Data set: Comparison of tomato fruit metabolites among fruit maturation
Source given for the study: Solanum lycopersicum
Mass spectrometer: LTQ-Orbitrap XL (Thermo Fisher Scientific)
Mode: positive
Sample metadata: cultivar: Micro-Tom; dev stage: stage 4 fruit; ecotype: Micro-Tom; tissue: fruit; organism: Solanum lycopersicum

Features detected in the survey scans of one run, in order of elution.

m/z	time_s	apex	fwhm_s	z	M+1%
249.206	1863	1.0e6	28	1	13
1093.237	1897	1.0e7	14	2	73
1092.986	1897	7.5e6	15	2	129
1092.736	1897	3.6e6	14	-	-
376.038	1897	2.2e6	2860	1	15
810.415	1897	7.6e5	2799	2	83
121.471	1897	7.0e5	14	-	-
380.032	1897	6.9e5	2803	-	-
121.499	1897	6.5e5	14	-	-
121.443	1897	5.1e5	8	-	-
121.527	1897	4.9e5	14	-	-
102.091	1899	6.2e5	52	-	-
1107.492	1915	9.7e5	14	2	79
102.091	1915	4.8e5	15	-	-
1106.991	1915	3.2e5	14	-	-
1107.242	1917	7.4e5	14	2	115
102.091	1930	4.9e5	7	-	-
102.091	1936	5.1e5	25	-	-
102.091	1968	4.9e5	15	-	-
102.091	1975	4.7e5	29	-	-
228.196	1977	6.2e5	36	-	-
577.373	1994	5.8e5	14	1	34
102.091	2002	4.8e5	16	-	-
102.091	2016	4.4e5	20	-	-
972.428	2022	3.2e5	12	1	49
102.091	2038	4.3e5	12	-	-
102.091	2048	4.1e5	8	-	-
102.091	2056	4.9e5	16	-	-
102.091	2089	4.6e5	39	-	-
253.086	2092	2.2e6	20	1	18
102.091	2119	4.2e5	18	-	-
102.091	2129	4.1e5	10	-	-
102.091	2159	4.4e5	30	-	-
102.091	2168	4.6e5	20	-	-
102.091	2188	4.6e5	16	-	-
102.091	2204	4.2e5	36	-	-
102.091	2238	3.9e5	20	-	-
102.091	2267	4.1e5	42	-	-
102.091	2285	4.2e5	10	-	-
102.091	2293	4.1e5	20	-	-
102.091	2321	4.2e5	40	-	-
102.091	2349	3.7e5	16	-	-
102.091	2386	4.2e5	14	-	-
102.091	2396	3.9e5	6	-	-
654.333	2416	5.9e5	16	1	30
102.091	2436	4.0e5	38	-	-
288.253	2445	4.8e5	21	1	17
102.091	2449	3.4e5	11	-	-
318.300	2455	6.1e5	17	1	19
102.091	2457	4.1e5	13	-	-
432.238	2462	3.7e5	17	1	27
415.211	2462	3.7e5	19	1	27
102.091	2478	4.0e5	26	-	-
102.091	2490	3.8e5	20	-	-
102.091	2516	3.7e5	20	-	-
102.091	2552	3.9e5	12	-	-
102.091	2603	3.8e5	51	-	-
236.184	2617	5.6e5	2726	-	-
102.091	2633	3.7e5	14	-	-
102.091	2666	3.7e5	14	-	-
102.091	2676	3.5e5	12	-	-
607.265	2678	3.8e5	1831	1	35
102.091	2690	3.5e5	16	-	-
102.091	2708	3.7e5	20	-	-
102.091	2723	3.3e5	22	-	-
102.091	2761	3.3e5	26	-	-
102.091	2849	3.2e5	12	-	-
316.285	2871	5.9e5	21	1	18
102.091	2918	3.1e5	12	-	-
102.091	2942	3.4e5	12	-	-
102.091	2980	3.2e5	40	-	-
102.091	3089	3.2e5	48	-	-
228.232	3129	4.5e5	21	1	17
600.468	3193	3.2e5	30	1	35
556.442	3203	3.5e5	31	1	30
512.416	3211	3.7e5	31	1	29
468.389	3214	3.3e5	32	1	27
254.248	3262	7.8e5	21	1	18
344.316	3294	4.2e5	26	1	23
702.536	3378	5.3e5	36	1	41
658.510	3391	8.3e5	35	1	35
614.484	3402	1.0e6	38	1	36
570.457	3413	1.3e6	37	1	32
526.431	3421	1.3e6	37	1	29
482.405	3436	1.2e6	38	1	28
438.379	3441	1.0e6	41	1	27
377.326	3456	3.9e5	40	-	-
394.353	3458	4.8e5	40	1	25
256.263	3576	3.9e5	23	1	17
716.552	3582	4.1e5	47	1	40
352.321	3591	4.6e5	30	1	23
672.525	3593	6.4e5	45	1	37
628.499	3605	8.2e5	48	1	36
584.473	3618	1.0e6	47	1	32
540.447	3629	1.1e6	49	1	30
496.421	3645	1.1e6	48	1	26
452.394	3658	8.4e5	50	1	28
408.368	3679	4.9e5	48	1	24
391.342	3679	3.3e5	48	-	-
282.279	3686	2.6e6	23	1	19
637.305	3997	1.7e6	18	1	36
654.332	3997	1.1e6	18	1	34
386.275	4063	3.5e5	25	2	49
359.316	4065	4.4e5	23	1	22
557.443	4065	3.7e5	21	2	63
341.305	4065	3.6e5	23	1	25
236.184	4301	3.7e5	161	-	-
338.342	4460	4.7e5	23	1	24
391.284	4512	3.2e5	26	1	26
236.184	5295	3.5e5	673	-	-
141.983	5873	6.5e5	9	1	5
184.986	5874	1.8e6	8	1	5
113.964	5875	5.8e5	14	1	3
154.990	5875	5.0e5	4	-	-
138.995	5875	3.8e5	10	1	5
163.991	5875	3.7e5	9	-	-
287.889	5877	4.1e5	9	1	16
132.004	5877	4.1e5	4	-	-
110.020	5877	3.7e5	50	-	-
182.985	5878	1.7e6	34	1	2
154.990	5878	6.1e5	13	-	-
141.959	5883	1.3e6	16	-	-
113.964	5883	5.5e5	29	1	3
158.003	5888	8.9e5	13	-	-
132.004	5891	5.4e5	20	1	4
141.959	5893	1.1e6	10	-	-
158.003	5900	1.0e6	30	-	-
141.959	5902	1.1e6	7	-	-
141.959	5905	1.0e6	18	-	-
113.964	5911	4.4e5	35	-	-
141.959	5919	1.0e6	11	-	-
141.959	5927	1.1e6	12	-	-
158.003	5927	8.1e5	20	-	-
102.091	5937	3.7e5	51	-	-
141.959	5948	1.0e6	28	-	-
201.008	5948	8.9e5	83	-	-
158.003	5948	7.1e5	14	-	-
102.091	5948	4.1e5	14	-	-
141.959	5957	9.3e5	9	-	-
158.003	5964	6.4e5	36	-	-
102.091	5964	5.1e5	18	-	-
141.959	5967	8.8e5	15	-	-
102.091	5971	4.0e5	11	-	-
102.091	5986	4.8e5	13	-	-
